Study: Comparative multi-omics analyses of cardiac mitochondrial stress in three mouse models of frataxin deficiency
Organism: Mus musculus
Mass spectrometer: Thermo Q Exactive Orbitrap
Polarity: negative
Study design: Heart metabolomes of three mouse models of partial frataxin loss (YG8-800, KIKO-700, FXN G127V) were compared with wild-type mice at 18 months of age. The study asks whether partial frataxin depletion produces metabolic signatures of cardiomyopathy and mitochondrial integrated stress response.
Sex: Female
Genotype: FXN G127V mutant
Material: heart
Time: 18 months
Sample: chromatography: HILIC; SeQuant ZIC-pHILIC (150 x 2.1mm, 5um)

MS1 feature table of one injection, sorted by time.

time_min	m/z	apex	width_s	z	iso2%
12.10	137.940	2.2e4	12	-	-
12.10	326.988	1.9e4	7	-	-
12.12	415.041	1.5e5	14	-	-
12.12	171.041	4.8e4	19	-	-
12.12	211.001	2.9e4	16	-	-
12.12	190.026	2.6e4	36	-	-
12.12	164.994	2.4e4	28	-	-
12.12	128.046	2.0e4	23	-	-
12.12	128.074	2.0e4	19	-	-
12.12	146.013	1.7e4	11	-	-
12.12	198.077	1.5e4	9	-	-
12.14	485.058	8.7e4	10	-	-
12.14	730.077	3.9e4	9	-	-
12.14	163.061	2.6e4	35	-	-
12.14	137.003	1.9e4	16	-	-
12.14	154.975	1.8e4	12	-	-
12.16	554.055	5.7e4	8	-	-
12.16	182.013	4.8e4	16	-	-
12.16	337.055	3.9e4	13	-	-
12.16	149.988	2.3e4	8	-	-
12.16	139.023	2.1e4	26	-	-
12.16	233.078	1.9e4	5	-	-
12.16	189.040	1.6e4	13	-	-
12.16	153.067	1.5e4	9	-	-
12.18	128.040	4.9e4	28	-	-
12.18	221.060	2.3e4	6	-	-
12.18	162.077	2.0e4	73	-	-
12.18	187.072	2.0e4	16	-	-
12.18	127.034	1.8e4	11	-	-
12.18	119.030	1.8e4	35	-	-
12.20	313.044	1.3e5	13	-	-
12.20	475.046	1.1e5	10	-	-
12.20	404.024	4.2e4	6	-	-
12.20	175.051	2.0e4	38	-	-
12.20	284.267	1.9e4	9	-	-
12.22	325.014	5.2e4	19	-	-
12.22	620.018	4.5e4	11	-	-
12.22	273.038	3.2e4	14	-	-
12.22	211.025	2.7e4	8	-	-
12.22	216.087	2.6e4	60	-	-
12.22	110.044	1.6e4	10	-	-
12.24	179.014	1.3e5	85	-	-
12.24	421.064	7.2e4	9	-	-
12.24	120.981	5.9e4	11	-	-
12.24	116.934	5.4e4	159	-	-
12.24	366.067	4.7e4	14	-	-
12.24	534.065	4.6e4	7	-	-
12.24	647.063	4.3e4	8	-	-
12.24	154.026	4.1e4	92	-	-
12.24	352.082	2.8e4	7	-	-
12.24	627.068	2.8e4	6	-	-
12.24	190.051	2.2e4	29	-	-
12.24	204.030	2.2e4	19	-	-
12.24	114.030	2.1e4	13	-	-
12.24	197.057	1.9e4	19	-	-
12.24	144.992	1.5e4	18	-	-
12.26	232.010	9.6e4	13	-	-
12.26	750.057	8.7e4	9	1	-
12.26	533.066	7.2e4	11	-	-
12.26	514.068	4.5e4	10	-	-
12.26	422.954	2.6e4	9	-	-
12.26	145.087	2.6e4	62	-	-
12.26	169.025	2.4e4	21	-	-
12.26	682.104	2.4e4	14	-	-
12.26	97.029	2.4e4	18	-	-
12.26	192.990	2.3e4	25	-	-
12.26	855.054	2.1e4	11	-	-
12.26	848.092	1.9e4	5	-	-
12.26	201.052	1.9e4	19	-	-
12.29	515.055	1.3e5	11	1	-
12.29	152.010	6.3e4	14	-	-
12.29	659.039	4.5e4	11	-	-
12.29	203.023	4.5e4	60	-	-
12.29	567.063	2.6e4	9	-	-
12.29	470.037	2.6e4	18	-	-
12.29	147.035	1.9e4	10	-	-
12.29	143.054	1.8e4	16	-	-
12.31	613.139	1.5e5	15	1	-
12.31	508.011	1.4e5	16	1	19
12.31	210.033	8.2e4	23	-	-
12.31	730.062	5.3e4	13	-	-
12.31	299.027	4.8e4	20	-	-
12.31	300.019	2.7e4	16	-	-
12.31	106.508	2.7e4	13	-	-
12.31	493.026	2.6e4	6	-	-
12.31	411.048	2.2e4	7	-	-
12.31	437.006	2.2e4	7	-	-
12.31	109.000	2.1e4	9	-	-
12.33	448.004	1.5e5	18	-	-
12.33	165.040	1.4e5	20	-	-
12.33	154.014	7.4e4	353	-	-
12.33	151.514	5.2e4	13	-	-
12.33	202.026	4.5e4	57	-	-
12.33	218.006	3.6e4	57	-	-
12.33	149.034	3.1e4	31	-	-
12.33	162.056	2.4e4	314	-	-
12.33	268.916	2.3e4	10	-	-
12.33	180.041	2.2e4	24	-	-
12.33	205.025	2.0e4	14	-	-
12.35	85.029	1.2e5	28	-	-
12.35	435.054	1.1e5	11	-	-
12.35	387.117	8.5e4	15	-	-
12.35	453.065	6.7e4	13	1	-
12.35	134.895	5.5e4	23	-	-
12.35	523.989	4.0e4	13	-	-
12.35	130.998	2.6e4	15	-	-
12.35	131.023	2.4e4	11	-	-
12.35	104.043	2.2e4	20	-	-
12.35	203.067	2.2e4	9	-	-
12.35	181.091	1.9e4	16	-	-
12.35	146.013	1.8e4	13	-	-
12.35	208.054	1.7e4	18	-	-
12.37	379.028	1.3e5	13	-	-
12.37	875.031	5.6e4	14	-	-
12.37	670.056	4.3e4	11	-	-
12.37	112.012	3.1e4	25	-	-
12.37	118.030	1.4e4	11	-	-
12.39	159.030	5.0e4	95	-	-
12.39	120.035	2.3e4	84	-	-
12.39	176.046	2.1e4	11	-	-
12.41	665.214	4.4e4	26	-	-
12.41	666.063	4.4e4	13	-	-
12.41	158.127	1.8e4	9	-	-
12.41	449.007	1.7e4	11	-	-
12.43	130.022	1.2e5	26	-	-
12.43	628.055	6.8e4	8	-	-
12.43	83.014	3.6e4	28	-	-
12.43	872.081	3.5e4	5	-	-
12.43	186.041	3.3e4	16	-	-
12.43	261.016	2.1e4	8	-	-
12.45	774.067	3.7e4	10	-	-
12.45	243.044	2.0e4	16	-	-
12.45	114.030	1.8e4	8	-	-
12.47	290.034	5.7e4	11	-	-
12.47	125.900	4.0e4	8	-	-
12.47	150.001	4.0e4	54	-	-
12.47	231.027	2.5e4	6	-	-
12.47	125.047	2.3e4	8	-	-
12.47	173.118	1.6e4	8	-	-
12.49	545.981	5.6e4	6	-	-
12.49	150.991	5.0e4	60	-	-
12.49	409.043	4.0e4	21	-	-
12.49	337.011	3.6e4	5	-	-
12.49	427.053	3.3e4	25	-	-
12.49	149.988	2.3e4	14	-	-
12.49	121.004	2.2e4	9	-	-
12.49	262.093	2.0e4	14	-	-
12.49	241.217	1.8e4	19	-	-
12.52	148.033	1.6e5	35	-	-
12.52	341.004	1.2e5	6	-	-
12.52	273.007	8.7e4	11	-	-
12.52	266.968	7.0e4	5	-	-
12.52	399.046	2.1e4	10	-	-
12.52	128.018	2.1e4	9	-	-
12.54	322.000	1.4e5	9	-	-
12.54	485.101	1.3e5	14	1	-
12.54	117.013	1.0e5	15	-	-
12.54	610.165	8.6e4	13	-	-
12.54	366.960	7.0e4	16	-	-
12.54	117.012	6.9e4	11	-	-
12.54	396.000	6.7e4	6	-	-
12.54	252.018	6.6e4	13	-	-
12.54	643.958	6.3e4	10	-	-
12.54	189.051	6.2e4	15	-	-
12.54	242.047	6.0e4	16	-	-
12.54	342.989	5.8e4	9	-	-
12.54	138.980	5.2e4	14	-	-
12.54	444.032	5.1e4	25	-	-
12.54	245.006	5.1e4	18	-	-
12.54	192.066	3.1e4	92	-	-
12.54	188.056	2.9e4	55	-	-
12.54	190.966	2.8e4	30	-	-
12.54	165.055	2.5e4	8	-	-
12.56	402.995	1.3e5	7	-	-
12.56	621.975	1.0e5	11	-	-
12.56	127.004	8.0e4	394	-	-
12.56	421.005	4.5e4	6	-	-
12.56	362.086	4.5e4	16	-	-
12.56	194.046	3.9e4	14	-	-
12.56	542.993	3.9e4	11	-	-
12.56	154.975	3.0e4	30	-	-
12.56	111.028	2.9e4	34	-	-
12.56	111.045	2.8e4	95	-	-
12.56	144.981	2.2e4	12	-	-
12.58	203.104	1.2e5	15	-	-
12.58	236.978	6.8e4	15	-	-
12.58	237.989	6.1e4	16	-	-
12.58	236.957	4.9e4	11	-	-
12.58	719.952	4.5e4	10	-	-
12.58	193.035	3.8e4	21	-	-
12.58	190.018	3.7e4	23	-	-
12.58	199.022	3.6e4	10	-	-
12.58	353.052	3.1e4	5	-	-
12.58	96.959	2.7e4	11	-	-
12.58	624.801	2.6e4	21	-	-
12.58	191.035	2.3e4	61	-	-
12.60	158.925	1.0e5	14	-	-
12.60	608.837	7.7e4	15	-	-
12.60	298.069	5.5e4	10	-	-
12.60	398.886	4.7e4	15	-	-
